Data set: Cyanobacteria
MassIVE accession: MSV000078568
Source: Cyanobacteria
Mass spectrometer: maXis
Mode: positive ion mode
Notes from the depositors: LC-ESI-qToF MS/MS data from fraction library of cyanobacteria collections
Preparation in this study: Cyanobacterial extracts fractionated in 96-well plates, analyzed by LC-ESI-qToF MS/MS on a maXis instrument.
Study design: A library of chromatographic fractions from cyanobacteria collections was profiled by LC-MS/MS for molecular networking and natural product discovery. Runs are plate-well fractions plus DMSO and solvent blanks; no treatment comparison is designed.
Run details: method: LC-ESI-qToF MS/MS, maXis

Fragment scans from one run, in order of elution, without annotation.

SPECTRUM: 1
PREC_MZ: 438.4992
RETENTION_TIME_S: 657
#mz	RelativeIntensity
99.0898	0.03
212.2364	0.03
215.2480	0.03
221.1751	0.04
242.2857	0.03
346.7753	0.03
355.1722	0.03
371.1622	0.04
404.1664	0.03
412.9242	0.03
431.7174	0.04
436.3033	0.03
436.3505	0.03
438.5034	1.00
//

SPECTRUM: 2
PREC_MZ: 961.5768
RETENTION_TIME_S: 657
#mz	RelativeIntensity
146.1175	0.11
202.2375	0.11
226.9482	0.14
280.9999	0.11
283.2733	0.11
488.4064	0.21
492.5556	0.12
494.5678	0.40
495.5668	0.20
501.1545	0.10
659.3746	0.15
698.4028	0.11
958.6997	0.11
961.5881	1.00
//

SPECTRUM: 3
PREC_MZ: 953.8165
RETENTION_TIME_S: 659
#mz	RelativeIntensity
226.9513	0.14
236.9015	0.08
256.9608	0.08
269.0382	0.08
320.8694	0.08
362.9280	0.09
388.8584	0.08
414.3073	0.08
456.8469	0.08
488.2403	0.09
488.4053	1.00
489.4093	0.28
494.5610	0.08
826.3373	0.08
//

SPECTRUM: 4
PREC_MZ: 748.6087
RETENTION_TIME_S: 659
#mz	RelativeIntensity
164.9199	0.10
226.9518	0.13
239.1615	0.11
362.9299	0.15
381.3025	0.12
393.2602	0.10
522.6952	0.11
568.3679	0.10
676.4034	0.10
709.3781	0.34
711.3771	0.11
746.8218	0.12
746.8527	0.10
748.6176	1.00
//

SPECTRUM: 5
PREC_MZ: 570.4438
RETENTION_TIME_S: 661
#mz	RelativeIntensity
105.0695	0.10
158.9628	0.24
226.2535	0.09
226.9500	0.12
230.9237	0.11
292.0870	0.11
360.2500	0.15
362.9252	0.22
430.9133	0.18
526.5303	0.10
567.4375	0.12
568.4941	0.11
568.5966	0.13
570.4499	1.00
//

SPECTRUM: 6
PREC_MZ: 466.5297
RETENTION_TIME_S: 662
#mz	RelativeIntensity
57.9694	0.03
125.9381	0.02
175.0577	0.04
184.8881	0.02
212.2006	0.07
226.9546	0.07
229.1848	0.02
242.2823	0.05
243.9381	0.02
399.2516	0.02
434.8953	0.02
463.2960	0.02
463.4055	0.02
466.5341	1.00
//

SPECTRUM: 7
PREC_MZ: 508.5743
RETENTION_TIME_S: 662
#mz	RelativeIntensity
142.9385	0.11
159.1165	0.05
160.9596	0.05
184.8898	0.06
226.9559	0.08
262.8976	0.05
269.9536	0.05
375.7236	0.06
469.8158	0.06
471.1066	0.07
475.3019	0.05
505.4254	0.06
506.5635	0.09
508.5819	1.00
//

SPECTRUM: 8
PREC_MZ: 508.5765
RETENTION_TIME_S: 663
#mz	RelativeIntensity
142.9352	0.09
185.8937	0.08
256.3035	0.12
257.3127	0.07
371.1559	0.07
437.2477	0.07
441.3040	0.09
442.3120	0.08
464.5250	0.07
505.3382	0.10
505.4252	0.09
505.8171	0.10
506.4194	0.07
508.5806	1.00
//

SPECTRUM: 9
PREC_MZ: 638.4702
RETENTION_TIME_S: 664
#mz	RelativeIntensity
158.9648	0.01
162.0850	0.01
226.9490	0.02
360.2514	0.20
361.2540	0.05
362.9247	0.02
430.9114	0.01
498.8945	0.01
570.4471	0.01
634.5480	0.01
635.5587	0.01
636.4106	0.01
636.5433	0.01
638.4760	1.00
//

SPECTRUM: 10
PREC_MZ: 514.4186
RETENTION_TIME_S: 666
#mz	RelativeIntensity
109.0976	0.02
142.9370	0.03
149.1008	0.02
174.9414	0.02
226.9493	0.04
234.1813	0.12
235.1855	0.03
236.0810	0.02
262.8521	0.02
471.8485	0.02
473.0927	0.02
511.3118	0.02
512.4092	0.02
514.4220	1.00
//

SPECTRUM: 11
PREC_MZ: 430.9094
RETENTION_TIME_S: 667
#mz	RelativeIntensity
104.9631	0.08
151.0343	0.08
158.9620	0.13
165.0911	0.08
187.0343	0.11
225.7830	0.08
226.9515	1.00
294.9377	0.10
312.2958	0.08
320.8691	0.08
340.3476	0.09
362.9182	0.19
428.3108	0.13
429.3169	0.12
//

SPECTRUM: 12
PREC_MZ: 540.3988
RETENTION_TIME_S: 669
#mz	RelativeIntensity
195.1895	0.09
242.9346	0.08
271.1677	0.10
271.3250	0.09
467.8152	0.09
494.3939	0.10
518.2319	0.10
520.5830	0.19
536.5830	0.10
537.5798	0.12
537.6221	0.16
538.5544	0.13
538.5879	0.13
540.3992	1.00
//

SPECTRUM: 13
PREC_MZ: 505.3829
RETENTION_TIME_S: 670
#mz	RelativeIntensity
165.0657	0.31
226.9448	0.26
256.3008	0.42
268.3042	0.36
270.2540	0.27
277.1854	0.31
310.3121	0.28
372.2856	0.28
502.3904	0.51
503.3228	0.61
503.4112	1.00
503.4757	0.28
503.8211	0.37
505.3901	0.32
//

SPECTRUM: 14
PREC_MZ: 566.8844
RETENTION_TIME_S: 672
#mz	RelativeIntensity
158.9643	0.42
226.9527	1.00
294.9396	0.22
310.3199	0.09
362.9264	0.91
363.9509	0.08
430.9209	0.17
431.3329	0.08
443.3910	0.09
523.5298	0.08
532.8611	0.08
546.4728	0.10
564.4960	0.14
564.6138	0.13
//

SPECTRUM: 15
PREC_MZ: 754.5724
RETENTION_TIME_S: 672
#mz	RelativeIntensity
173.1198	0.26
226.9455	0.31
362.9314	0.40
465.3277	0.25
615.7920	0.28
710.3888	0.48
711.3792	0.39
712.3799	0.36
750.4996	0.36
750.6242	0.43
751.4881	0.33
751.5405	0.32
751.6235	0.29
754.5762	1.00
//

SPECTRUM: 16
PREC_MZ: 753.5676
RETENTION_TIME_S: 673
#mz	RelativeIntensity
226.9501	0.13
362.9284	0.07
619.4995	0.07
709.3899	0.14
710.3834	0.16
711.3735	0.12
712.3845	0.08
720.4726	0.07
749.4895	0.08
749.6150	0.09
750.5566	0.09
750.6089	0.15
751.6199	0.07
753.5732	1.00
//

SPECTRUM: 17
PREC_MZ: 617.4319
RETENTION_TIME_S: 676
#mz	RelativeIntensity
140.1062	0.09
205.1083	0.08
226.9503	0.21
279.1866	0.11
360.2545	0.28
363.2112	0.14
549.4547	0.08
614.3795	0.08
614.4348	0.13
614.6688	0.08
615.4329	0.14
615.5020	0.12
615.5863	0.12
617.4368	1.00
//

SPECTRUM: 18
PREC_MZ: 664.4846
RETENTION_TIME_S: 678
#mz	RelativeIntensity
226.9532	0.16
360.2486	0.41
361.2589	0.10
362.9281	0.19
430.9147	0.07
492.2308	0.05
498.9043	0.06
596.4548	0.05
661.4396	0.05
661.5431	0.05
662.4493	0.05
662.5234	0.05
662.5839	0.17
664.4900	1.00
//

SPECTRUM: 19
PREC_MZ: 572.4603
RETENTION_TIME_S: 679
#mz	RelativeIntensity
331.2280	0.03
437.1505	0.04
489.3733	0.03
517.3941	0.04
538.8282	0.04
569.3687	0.04
569.4384	0.05
569.6160	0.06
569.8469	0.04
570.3619	0.05
570.4474	0.06
570.4856	0.04
570.7120	0.03
572.4672	1.00
//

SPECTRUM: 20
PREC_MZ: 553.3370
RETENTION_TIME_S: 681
#mz	RelativeIntensity
246.2531	0.05
311.2986	0.05
441.2168	0.10
442.2245	0.07
497.2802	1.00
498.2819	0.28
499.2859	0.15
500.2881	0.05
532.4645	0.09
533.4752	0.11
534.4885	0.06
534.5461	0.08
551.4464	0.07
553.3396	0.10
//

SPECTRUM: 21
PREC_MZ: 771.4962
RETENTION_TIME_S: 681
#mz	RelativeIntensity
158.9624	0.29
164.9279	0.10
226.9503	0.54
313.2682	0.11
356.1815	0.11
362.9261	0.15
416.2061	0.11
430.9137	0.39
497.3040	0.32
498.3139	0.15
498.9053	0.37
516.2595	0.10
636.4229	0.11
771.4991	1.00
//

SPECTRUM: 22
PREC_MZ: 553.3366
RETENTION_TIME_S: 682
#mz	RelativeIntensity
226.9549	0.09
253.0290	0.12
441.2131	0.12
443.2550	0.10
461.4009	0.09
497.2767	1.00
498.2810	0.43
499.2774	0.13
513.2906	0.12
532.4831	0.11
550.6199	0.15
551.3632	0.10
551.4088	0.18
553.3372	0.12
//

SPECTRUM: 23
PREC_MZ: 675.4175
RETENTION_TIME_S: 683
#mz	RelativeIntensity
142.9382	0.10
144.0790	0.08
164.9233	0.13
189.1278	0.09
232.9048	0.20
235.1369	0.09
396.1859	0.08
435.0800	0.08
507.2482	0.09
671.5227	0.09
672.5105	0.20
673.4359	0.10
673.5334	0.20
675.4185	1.00
//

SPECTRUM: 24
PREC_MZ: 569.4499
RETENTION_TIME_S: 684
#mz	RelativeIntensity
158.1409	0.06
158.9661	0.10
226.9513	0.41
294.9362	0.17
311.1643	0.06
338.2632	0.13
339.2800	0.06
362.9268	0.35
430.9106	0.14
520.4207	0.08
566.4186	0.30
567.4199	0.31
567.4884	0.08
569.4518	1.00
//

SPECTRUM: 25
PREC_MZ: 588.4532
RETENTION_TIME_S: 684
#mz	RelativeIntensity
95.0889	0.04
151.0367	0.04
250.2539	0.04
356.1731	0.04
360.2522	0.45
361.2478	0.08
361.2999	0.04
362.2602	0.06
434.8727	0.04
585.4080	0.06
585.4584	0.08
586.4768	0.05
586.5431	0.11
588.4575	1.00
//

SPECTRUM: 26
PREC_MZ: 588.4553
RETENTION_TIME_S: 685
#mz	RelativeIntensity
180.0910	0.03
226.9545	0.03
352.9025	0.03
360.2504	0.29
361.2525	0.10
390.2778	0.03
456.8466	0.04
506.8631	0.03
554.3694	0.04
555.3582	0.03
585.4520	0.05
586.4704	0.06
586.5049	0.06
588.4572	1.00
//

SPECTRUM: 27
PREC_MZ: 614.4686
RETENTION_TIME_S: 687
#mz	RelativeIntensity
109.1038	0.06
142.9608	0.05
144.0815	0.06
226.9569	0.07
327.1999	0.05
360.2494	0.88
361.2538	0.22
475.3699	0.06
513.4218	0.05
570.4612	0.06
576.2189	0.05
611.4410	0.05
612.4633	0.07
614.4752	1.00
//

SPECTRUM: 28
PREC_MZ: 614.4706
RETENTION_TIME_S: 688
#mz	RelativeIntensity
360.2505	0.28
361.2522	0.06
362.2542	0.01
612.5018	0.01
614.4737	1.00
//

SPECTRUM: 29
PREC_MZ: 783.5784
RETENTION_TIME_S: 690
#mz	RelativeIntensity
189.0293	0.03
226.9489	0.06
243.9390	0.04
493.2749	0.04
583.8785	0.05
621.4917	0.07
645.5371	0.03
744.4376	0.03
779.5151	0.04
780.5109	0.06
781.1825	0.10
781.5745	0.06
781.8097	0.03
783.5845	1.00
//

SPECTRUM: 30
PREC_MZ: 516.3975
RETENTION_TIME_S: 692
#mz	RelativeIntensity
110.8468	0.05
158.9635	0.05
243.9446	0.05
263.1392	0.06
277.1762	0.05
376.7304	0.07
378.8852	0.05
391.1358	0.06
429.2467	0.05
475.3792	0.09
476.4211	0.05
486.3599	0.05
513.4177	0.05
516.4006	1.00
//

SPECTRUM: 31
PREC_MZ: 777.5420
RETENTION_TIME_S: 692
#mz	RelativeIntensity
138.1054	0.15
165.1348	0.15
226.9521	0.21
227.9610	0.15
242.9221	0.28
267.1676	0.15
439.3923	0.13
495.2987	0.34
495.5503	0.13
496.2951	0.22
523.5888	0.16
524.8362	0.15
775.8837	0.14
777.5465	1.00
//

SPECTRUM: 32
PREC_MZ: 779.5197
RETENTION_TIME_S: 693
#mz	RelativeIntensity
184.8880	0.05
200.1680	0.05
200.9582	0.05
263.1236	0.04
311.2638	0.07
353.2728	0.04
362.9219	0.04
495.2924	0.55
496.2961	0.09
549.3563	0.04
646.4246	0.05
646.5111	0.07
777.5443	0.14
779.5280	1.00
//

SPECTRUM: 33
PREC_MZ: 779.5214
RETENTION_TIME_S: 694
#mz	RelativeIntensity
137.1319	0.05
241.0648	0.05
243.0816	0.07
243.9410	0.05
311.2557	0.06
312.2669	0.05
352.9023	0.05
362.9206	0.06
495.2928	0.50
495.5598	0.06
496.3038	0.08
524.5952	0.06
777.5502	0.08
779.5240	1.00
//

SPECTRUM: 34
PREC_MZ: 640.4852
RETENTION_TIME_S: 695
#mz	RelativeIntensity
162.0891	0.05
226.9527	0.06
359.9325	0.04
360.2510	0.59
361.2516	0.17
362.2483	0.05
439.2301	0.05
504.3535	0.05
570.4536	0.07
572.4596	0.04
608.8862	0.06
637.4316	0.08
638.7594	0.05
640.4907	1.00
//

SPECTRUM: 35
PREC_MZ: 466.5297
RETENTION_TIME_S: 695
#mz	RelativeIntensity
212.2019	0.05
227.9502	0.06
254.2755	0.07
309.1951	0.08
330.9808	0.07
362.9327	0.07
400.9871	0.05
425.1706	0.06
463.3166	0.05
463.4566	0.07
464.3075	0.08
464.3740	0.07
464.5257	0.11
466.5336	1.00
//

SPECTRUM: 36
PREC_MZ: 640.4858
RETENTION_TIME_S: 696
#mz	RelativeIntensity
158.1207	0.04
163.1512	0.05
226.9528	0.05
286.0871	0.04
304.8986	0.04
337.2603	0.05
360.2501	0.61
361.2585	0.19
362.2568	0.06
364.3224	0.04
569.4554	0.04
638.4177	0.07
638.7353	0.04
640.4926	1.00
//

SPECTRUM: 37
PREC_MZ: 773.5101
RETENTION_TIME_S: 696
#mz	RelativeIntensity
158.9679	0.04
226.9499	0.25
239.2381	0.08
313.2747	0.05
362.9332	0.10
430.9101	0.07
497.3087	0.32
498.3136	0.10
498.8972	0.09
517.2762	0.13
518.2761	0.06
519.2755	0.05
567.8973	0.05
773.5198	1.00
//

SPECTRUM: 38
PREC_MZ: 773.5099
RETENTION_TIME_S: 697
#mz	RelativeIntensity
158.9626	0.07
226.9517	0.32
313.2703	0.07
362.9240	0.08
430.9124	0.18
497.3108	0.26
498.9010	0.17
517.2831	0.19
522.5944	0.09
532.2643	0.08
566.8939	0.12
702.8716	0.08
771.2880	0.07
773.5187	1.00
//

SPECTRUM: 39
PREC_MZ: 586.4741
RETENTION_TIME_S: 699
#mz	RelativeIntensity
151.0462	0.08
192.0566	0.07
233.1296	0.10
254.2902	0.08
257.1132	0.08
330.1978	0.07
447.1136	0.07
529.4133	0.08
554.4313	0.10
576.5473	0.08
583.4072	0.12
583.9028	0.08
584.4693	0.10
586.4803	1.00
//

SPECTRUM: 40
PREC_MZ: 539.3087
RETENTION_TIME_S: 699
#mz	RelativeIntensity
183.0945	0.29
256.2554	0.26
263.2514	0.26
266.2940	0.27
282.3177	0.40
284.2868	0.69
305.1856	0.35
322.3498	0.29
476.5456	0.27
478.8076	0.33
520.5618	0.38
522.5196	0.67
536.6099	1.00
537.6032	0.55
//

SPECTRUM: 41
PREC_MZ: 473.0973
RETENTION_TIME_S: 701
#mz	RelativeIntensity
117.0540	0.10
172.1141	0.27
219.1393	0.11
235.1886	0.09
270.0375	0.10
286.0320	0.11
377.1623	0.11
429.2788	0.11
451.0533	0.09
470.2237	0.11
471.1026	1.00
471.1909	0.11
471.3327	0.40
473.1043	0.32
//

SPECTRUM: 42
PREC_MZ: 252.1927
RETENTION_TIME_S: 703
#mz	RelativeIntensity
151.1200	0.05
152.1150	0.07
207.1088	0.07
229.0337	0.04
231.0351	0.05
250.1093	0.07
250.1480	0.07
250.1862	0.11
252.1928	1.00
//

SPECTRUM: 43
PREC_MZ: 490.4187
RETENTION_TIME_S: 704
#mz	RelativeIntensity
226.9535	0.01
234.1818	0.03
235.1822	0.01
242.2842	0.01
270.3121	0.01
283.7916	0.01
453.3277	0.01
487.3246	0.01
487.3635	0.01
487.4136	0.01
488.3349	0.03
488.4659	0.01
488.8360	0.01
490.4225	1.00
//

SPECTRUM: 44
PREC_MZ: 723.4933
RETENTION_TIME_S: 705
#mz	RelativeIntensity
158.9644	0.11
212.2036	0.11
226.9512	0.18
378.2523	0.11
389.3425	0.11
430.9082	0.11
469.2793	0.19
495.2900	0.25
654.5444	0.11
685.4345	0.45
686.4436	0.11
721.4567	0.16
721.5194	0.15
723.5006	1.00
//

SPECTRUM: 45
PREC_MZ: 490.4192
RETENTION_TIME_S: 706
#mz	RelativeIntensity
212.1983	0.01
226.9571	0.01
234.1812	0.07
242.2822	0.01
339.0275	0.01
352.9007	0.01
381.2950	0.01
408.1043	0.01
448.3592	0.01
487.8322	0.01
488.3334	0.01
488.7993	0.01
488.8416	0.01
490.4235	1.00
//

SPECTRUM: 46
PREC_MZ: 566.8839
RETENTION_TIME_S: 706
#mz	RelativeIntensity
158.9630	0.25
226.9537	1.00
274.2574	0.09
281.3029	0.08
294.9373	0.18
322.3580	0.08
362.9274	0.63
363.9306	0.10
430.9126	0.37
431.9136	0.15
546.4994	0.11
563.4125	0.11
563.5301	0.15
564.4398	0.12
//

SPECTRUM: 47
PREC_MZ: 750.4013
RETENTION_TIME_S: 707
#mz	RelativeIntensity
158.9664	0.07
226.9510	0.07
693.3445	0.07
696.3499	0.05
709.3792	1.00
710.3845	0.56
711.3826	0.60
712.3851	0.17
713.3845	0.08
746.6174	0.05
746.8523	0.05
747.5246	0.07
747.8514	0.05
748.6175	0.30
//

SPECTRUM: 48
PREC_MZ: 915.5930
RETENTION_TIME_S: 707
#mz	RelativeIntensity
157.0867	0.10
162.0191	0.10
226.9539	0.13
284.9096	0.12
416.9491	0.10
419.3422	0.12
476.2196	0.12
521.2677	0.13
522.5970	0.11
724.5032	0.09
759.0965	0.10
911.5946	0.11
911.8184	0.11
915.5994	1.00
//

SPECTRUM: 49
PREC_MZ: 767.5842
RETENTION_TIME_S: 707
#mz	RelativeIntensity
158.9624	0.05
226.9505	0.26
272.2108	0.02
362.9241	0.09
363.9286	0.02
430.9115	0.10
496.9200	0.03
498.8968	0.07
566.8876	0.09
634.8752	0.06
636.4092	0.03
764.5634	0.03
765.4846	0.03
767.5882	1.00
//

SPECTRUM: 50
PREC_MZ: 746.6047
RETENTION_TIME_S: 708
#mz	RelativeIntensity
122.0923	0.05
188.1050	0.09
226.9572	0.05
330.2624	0.05
376.2464	0.22
377.2431	0.07
494.5734	0.07
709.3776	1.00
710.3845	0.42
711.3713	0.06
742.5876	0.06
743.5883	0.07
744.5963	0.07
746.6041	0.13
//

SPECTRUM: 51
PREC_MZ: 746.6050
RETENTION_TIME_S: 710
#mz	RelativeIntensity
205.1368	0.04
226.9502	0.03
300.8966	0.03
376.2440	0.11
428.3250	0.03
494.5670	0.05
693.3426	0.05
709.3768	1.00
710.3800	0.35
711.3798	0.07
743.5817	0.05
744.5785	0.03
746.6016	0.03
//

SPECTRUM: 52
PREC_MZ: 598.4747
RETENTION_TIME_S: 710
#mz	RelativeIntensity
158.9644	0.08
226.9523	0.40
227.9491	0.05
254.2814	0.08
294.9376	0.09
360.2572	0.06
362.9285	0.13
430.9142	0.14
595.4604	0.07
595.5098	0.15
596.4335	0.06
596.5123	0.11
596.6199	0.12
598.4803	1.00
//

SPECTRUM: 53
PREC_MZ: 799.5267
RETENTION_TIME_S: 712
#mz	RelativeIntensity
158.9632	0.07
226.9506	0.22
313.2723	0.06
362.9247	0.08
430.9146	0.18
497.3073	0.15
498.3125	0.08
498.9005	0.07
543.2934	0.09
566.8892	0.07
599.8831	0.08
634.8726	0.07
660.4047	0.07
799.5336	1.00
//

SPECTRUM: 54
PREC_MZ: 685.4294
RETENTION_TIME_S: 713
#mz	RelativeIntensity
158.9673	0.07
226.9452	0.11
302.1311	0.07
448.9224	0.09
550.4849	0.07
620.4324	0.15
621.4339	0.09
629.5475	0.08
681.5306	0.08
682.3102	0.07
682.7886	0.08
683.4249	0.15
683.5234	0.09
685.4337	1.00
//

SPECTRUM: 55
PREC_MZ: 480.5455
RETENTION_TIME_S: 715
#mz	RelativeIntensity
210.9939	0.06
242.9255	0.06
275.0591	0.07
360.3252	0.05
363.2515	0.06
369.1818	0.05
385.1212	0.07
436.4730	0.05
439.2050	0.06
447.0733	0.06
466.4262	0.06
477.3951	0.05
478.5482	0.05
480.5512	1.00
//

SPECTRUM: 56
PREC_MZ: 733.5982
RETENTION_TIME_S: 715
#mz	RelativeIntensity
158.9665	0.10
158.9883	0.08
226.9540	0.12
362.9288	0.07
430.9106	0.15
431.9218	0.07
498.9028	0.09
661.4227	0.06
662.4363	0.07
664.4509	0.14
665.4584	0.09
666.4731	0.07
723.3041	0.08
733.6075	1.00
//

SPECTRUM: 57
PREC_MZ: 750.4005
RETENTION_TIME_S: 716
#mz	RelativeIntensity
709.3817	1.00
710.3843	0.48
711.3812	0.43
712.3821	0.19
713.3860	0.03
//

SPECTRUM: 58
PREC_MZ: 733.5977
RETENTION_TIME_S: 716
#mz	RelativeIntensity
158.9607	0.06
226.9529	0.12
254.8790	0.04
270.3168	0.05
362.9232	0.08
430.9154	0.21
439.3593	0.06
459.4125	0.05
498.8952	0.06
662.4374	0.08
664.4590	0.06
666.4518	0.05
729.5708	0.05
733.6056	1.00
//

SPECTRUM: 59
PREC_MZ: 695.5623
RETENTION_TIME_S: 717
#mz	RelativeIntensity
100.1167	0.06
158.9634	0.06
226.9515	0.07
364.2047	0.06
520.2739	0.06
631.5428	0.06
692.1885	0.06
692.4711	0.08
692.5305	0.07
692.6337	0.07
692.7822	0.08
693.5443	0.08
693.6227	0.06
695.5695	1.00
//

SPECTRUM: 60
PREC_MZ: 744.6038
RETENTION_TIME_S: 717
#mz	RelativeIntensity
226.9564	0.09
333.3062	0.06
375.2955	0.06
376.2491	0.36
404.9228	0.06
430.9161	0.08
519.3754	0.06
622.9939	0.07
681.4644	0.07
693.3519	0.13
693.4092	0.06
709.3826	1.00
742.5947	0.07
744.6064	0.09
//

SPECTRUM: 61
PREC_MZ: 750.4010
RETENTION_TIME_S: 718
#mz	RelativeIntensity
709.3813	1.00
710.3831	0.56
711.3810	0.52
712.3823	0.20
713.3871	0.04
//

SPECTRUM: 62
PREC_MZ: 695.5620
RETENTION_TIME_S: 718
#mz	RelativeIntensity
139.0827	0.07
176.0070	0.06
226.9469	0.08
241.1298	0.09
264.2676	0.06
376.2869	0.06
401.3084	0.08
425.1379	0.07
440.3406	0.06
664.9291	0.06
691.7910	0.09
692.5961	0.07
693.4760	0.07
695.5721	1.00
//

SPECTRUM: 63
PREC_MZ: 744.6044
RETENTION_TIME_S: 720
#mz	RelativeIntensity
158.9668	0.08
232.9104	0.07
233.0154	0.07
242.9289	0.08
376.2489	0.25
474.4346	0.07
494.5763	0.11
535.2665	0.06
606.4997	0.08
674.4498	0.07
680.3997	0.06
709.3798	1.00
741.5706	0.07
742.5916	0.09
//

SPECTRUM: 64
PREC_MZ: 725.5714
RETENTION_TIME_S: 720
#mz	RelativeIntensity
122.1059	0.09
219.2758	0.12
362.9336	0.10
443.3363	0.13
494.5677	0.10
592.3709	0.09
661.4492	0.09
685.4374	1.00
686.4427	0.64
687.4363	0.14
722.4874	0.12
722.5858	0.20
723.5149	0.11
725.5754	0.99
//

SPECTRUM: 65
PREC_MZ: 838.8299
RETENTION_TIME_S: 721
#mz	RelativeIntensity
158.0610	0.11
158.9635	0.28
226.9500	1.00
296.9914	0.10
362.9265	0.11
430.9148	0.14
498.9008	0.11
566.8868	0.40
636.4129	0.12
637.4171	0.11
702.8577	0.13
797.0545	0.12
826.5720	0.10
836.6199	0.17
//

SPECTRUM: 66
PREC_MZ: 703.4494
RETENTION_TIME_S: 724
#mz	RelativeIntensity
158.9614	0.08
226.9504	0.29
362.9237	0.21
430.9145	0.16
494.5525	0.05
498.8928	0.05
566.8843	0.08
636.4152	0.08
637.4268	0.07
638.4130	0.05
700.4062	0.06
700.6151	0.07
701.5560	0.08
703.4505	1.00
//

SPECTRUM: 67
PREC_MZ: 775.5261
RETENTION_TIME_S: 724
#mz	RelativeIntensity
494.5704	0.14
497.2998	0.27
519.2899	0.16
566.9343	0.12
636.4158	0.15
637.4166	0.15
638.4216	0.12
642.4194	0.13
717.0575	0.10
773.3509	0.27
773.5028	0.13
773.6635	0.18
773.8599	0.17
775.5333	1.00
//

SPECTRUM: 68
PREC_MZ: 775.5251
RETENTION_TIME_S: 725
#mz	RelativeIntensity
105.0694	0.10
226.9519	0.21
313.2697	0.11
315.3110	0.11
362.9192	0.15
379.9168	0.10
497.3094	0.45
519.3005	0.10
636.4328	0.12
772.8559	0.16
773.3531	0.17
773.5154	0.12
773.6193	0.12
775.5321	1.00
//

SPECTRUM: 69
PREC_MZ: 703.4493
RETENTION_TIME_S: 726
#mz	RelativeIntensity
158.9647	0.17
226.9521	0.60
294.9406	0.19
362.9255	0.12
430.9156	0.31
498.9005	0.20
566.8860	0.17
634.4095	0.13
636.4261	0.13
636.4981	0.09
637.4225	0.20
638.4263	0.10
701.5497	0.13
703.4530	1.00
//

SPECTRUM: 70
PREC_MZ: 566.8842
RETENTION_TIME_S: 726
#mz	RelativeIntensity
90.9792	0.10
158.9658	0.24
226.9521	1.00
287.1550	0.12
294.9400	0.30
362.8875	0.10
362.9298	0.27
430.9135	0.49
431.9249	0.13
462.3945	0.10
518.4953	0.14
564.5312	0.12
564.8731	0.13
565.3643	0.10
//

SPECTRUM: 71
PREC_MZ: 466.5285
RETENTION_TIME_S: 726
#mz	RelativeIntensity
158.9633	0.06
177.1123	0.06
226.2533	0.07
242.2807	0.06
245.1112	0.06
247.2284	0.07
254.2500	0.07
268.2654	0.06
282.2486	0.06
306.1299	0.06
397.2290	0.06
463.3194	0.08
464.5141	0.04
466.5331	1.00
//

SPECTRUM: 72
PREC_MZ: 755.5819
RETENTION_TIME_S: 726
#mz	RelativeIntensity
188.0869	0.09
216.1070	0.09
226.9467	0.13
332.1514	0.10
537.9169	0.09
620.4259	0.17
622.4359	0.15
710.3828	0.43
711.3777	1.00
712.3791	0.57
713.3903	0.22
752.5959	0.09
753.6575	0.11
755.5876	0.40
//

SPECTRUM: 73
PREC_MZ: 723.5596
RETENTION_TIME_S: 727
#mz	RelativeIntensity
158.9660	0.17
307.2561	0.10
428.3370	0.14
441.3065	0.15
443.3307	0.13
506.7482	0.10
621.3806	0.10
658.4479	0.11
660.4310	0.13
685.4327	1.00
686.4368	0.33
721.4061	0.11
721.4805	0.20
723.5654	0.69
//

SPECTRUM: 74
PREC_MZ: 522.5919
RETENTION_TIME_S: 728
#mz	RelativeIntensity
144.0769	0.01
166.9146	0.01
226.9511	0.01
270.3135	0.05
344.9052	0.02
368.3903	0.02
392.2270	0.02
481.5350	0.01
483.0123	0.01
507.6974	0.02
520.3228	0.01
520.4091	0.01
520.5825	0.04
522.5956	1.00
//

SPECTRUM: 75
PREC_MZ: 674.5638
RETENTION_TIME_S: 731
#mz	RelativeIntensity
124.0465	0.06
158.9632	0.09
226.9526	0.12
250.1881	0.07
252.1911	0.37
283.1888	0.06
378.2616	1.00
379.2629	0.22
586.9905	0.06
592.3650	0.06
625.4991	0.06
672.3708	0.06
672.5447	0.15
674.5687	0.93
//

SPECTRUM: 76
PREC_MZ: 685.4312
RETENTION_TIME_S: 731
#mz	RelativeIntensity
685.4371	1.00
//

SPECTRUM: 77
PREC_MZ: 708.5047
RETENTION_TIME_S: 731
#mz	RelativeIntensity
226.9552	0.09
437.1510	0.08
439.2026	0.17
495.2660	1.00
496.2707	0.30
551.3267	0.36
552.3262	0.17
607.3856	0.10
608.3906	0.13
638.4196	0.09
663.4517	0.48
664.4498	0.30
705.4866	0.11
708.5079	0.72
//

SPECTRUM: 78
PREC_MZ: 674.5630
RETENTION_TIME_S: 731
#mz	RelativeIntensity
151.0810	0.04
162.0952	0.04
167.0704	0.08
177.8892	0.03
200.9514	0.03
239.1655	0.03
252.1963	0.08
253.1955	0.04
378.2613	1.00
379.2656	0.26
380.2669	0.04
430.9216	0.04
636.4150	0.04
674.5667	0.84
//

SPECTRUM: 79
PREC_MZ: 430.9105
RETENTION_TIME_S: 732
#mz	RelativeIntensity
158.9630	0.17
172.1049	0.07
226.9522	1.00
227.9498	0.10
228.9586	0.11
294.9309	0.05
361.1968	0.05
361.3308	0.07
365.3560	0.06
428.3116	0.07
//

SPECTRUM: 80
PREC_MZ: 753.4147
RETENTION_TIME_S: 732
#mz	RelativeIntensity
158.9667	0.12
430.9114	0.12
685.4341	1.00
686.4378	0.68
687.4449	0.12
688.4351	0.17
709.3765	0.41
710.3852	0.52
710.4825	0.10
711.3746	0.52
712.3859	0.16
713.3911	0.14
751.5302	0.19
753.4238	0.18
//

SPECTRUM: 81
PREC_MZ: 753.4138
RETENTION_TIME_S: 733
#mz	RelativeIntensity
94.0692	0.07
226.9480	0.14
423.2679	0.06
447.9170	0.06
620.4221	0.06
685.4339	1.00
686.4359	0.56
687.4434	0.11
709.3801	0.35
710.3866	0.20
711.3820	0.31
712.3795	0.13
750.6224	0.06
753.4235	0.26
//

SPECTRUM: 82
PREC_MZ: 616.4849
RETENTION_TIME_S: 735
#mz	RelativeIntensity
136.1132	0.10
180.1024	0.07
226.9572	0.14
237.0922	0.07
319.8587	0.10
360.2530	0.62
360.2956	0.13
361.2563	0.11
546.4822	0.10
555.4943	0.08
584.9107	0.08
614.4401	0.16
614.5955	0.14
616.4927	1.00
//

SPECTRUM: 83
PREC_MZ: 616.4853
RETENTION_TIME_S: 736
#mz	RelativeIntensity
158.9633	0.05
208.9560	0.03
226.9492	0.03
338.2714	0.04
360.2518	0.33
361.2571	0.05
430.9294	0.03
514.4316	0.03
613.5576	0.05
614.3874	0.04
614.4513	0.06
614.5380	0.03
614.5854	0.05
616.4941	1.00
//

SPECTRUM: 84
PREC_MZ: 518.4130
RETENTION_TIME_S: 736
#mz	RelativeIntensity
100.1191	0.18
111.1051	0.19
138.1296	0.19
226.9539	0.43
270.2808	0.17
295.3184	0.16
362.9311	0.18
380.9281	0.17
416.2203	0.19
451.4141	0.20
473.4209	0.18
515.3654	0.30
516.4353	0.49
518.4199	1.00
//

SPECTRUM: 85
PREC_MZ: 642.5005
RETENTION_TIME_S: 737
#mz	RelativeIntensity
180.0980	0.04
226.9529	0.04
360.2517	0.35
361.2510	0.09
575.4290	0.03
576.5031	0.04
578.5095	0.04
597.8926	0.03
617.7108	0.03
639.4205	0.04
639.5948	0.03
639.6801	0.03
640.5828	0.02
642.5093	1.00
//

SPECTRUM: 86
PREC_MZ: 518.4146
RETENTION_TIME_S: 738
#mz	RelativeIntensity
158.9612	0.29
226.9493	0.41
243.9380	0.19
267.1525	0.20
270.3156	0.26
278.2081	0.18
452.4114	0.28
482.3146	0.21
508.5070	0.18
515.3581	0.33
515.4263	0.24
516.4568	0.38
516.5272	0.42
518.4210	1.00
//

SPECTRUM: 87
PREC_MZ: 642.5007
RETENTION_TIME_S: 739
#mz	RelativeIntensity
162.0976	0.02
191.1485	0.02
226.9522	0.03
360.2505	0.26
361.2545	0.08
362.2562	0.02
437.1434	0.03
510.6807	0.02
575.4291	0.02
576.3890	0.02
606.3848	0.03
639.4227	0.03
640.4969	0.04
642.5075	1.00
//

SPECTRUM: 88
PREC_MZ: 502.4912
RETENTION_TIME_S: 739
#mz	RelativeIntensity
158.9685	0.03
185.8990	0.03
226.9554	0.13
227.9557	0.04
228.9599	0.03
348.2222	0.03
362.9239	0.05
437.1454	0.04
443.4077	0.03
499.4804	0.04
499.7919	0.03
500.4672	0.03
500.5190	0.04
502.4961	1.00
//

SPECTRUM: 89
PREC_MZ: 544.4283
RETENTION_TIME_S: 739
#mz	RelativeIntensity
148.1066	0.07
158.9585	0.08
220.1698	0.08
263.1883	0.08
305.1769	0.08
407.2170	0.08
415.0420	0.08
419.3634	0.08
498.4224	0.09
502.4958	0.27
541.5752	0.16
542.1080	0.14
542.5323	0.07
544.4323	1.00
//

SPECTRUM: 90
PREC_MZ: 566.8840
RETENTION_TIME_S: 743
#mz	RelativeIntensity
158.9646	0.25
207.1034	0.13
226.9521	1.00
264.2658	0.10
278.2896	0.10
294.9395	0.34
362.9289	0.96
430.9155	0.55
431.9125	0.16
466.4953	0.11
500.4874	0.13
548.5056	0.28
549.5090	0.11
563.4235	0.12
//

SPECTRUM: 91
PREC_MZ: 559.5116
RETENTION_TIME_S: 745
#mz	RelativeIntensity
87.0862	0.05
158.9656	0.05
226.9602	0.05
228.9525	0.05
265.2679	0.05
287.1581	0.06
363.9306	0.05
399.1673	0.05
420.8933	0.06
545.2114	0.05
557.4065	0.05
557.4556	0.07
557.5775	0.05
559.5148	1.00
//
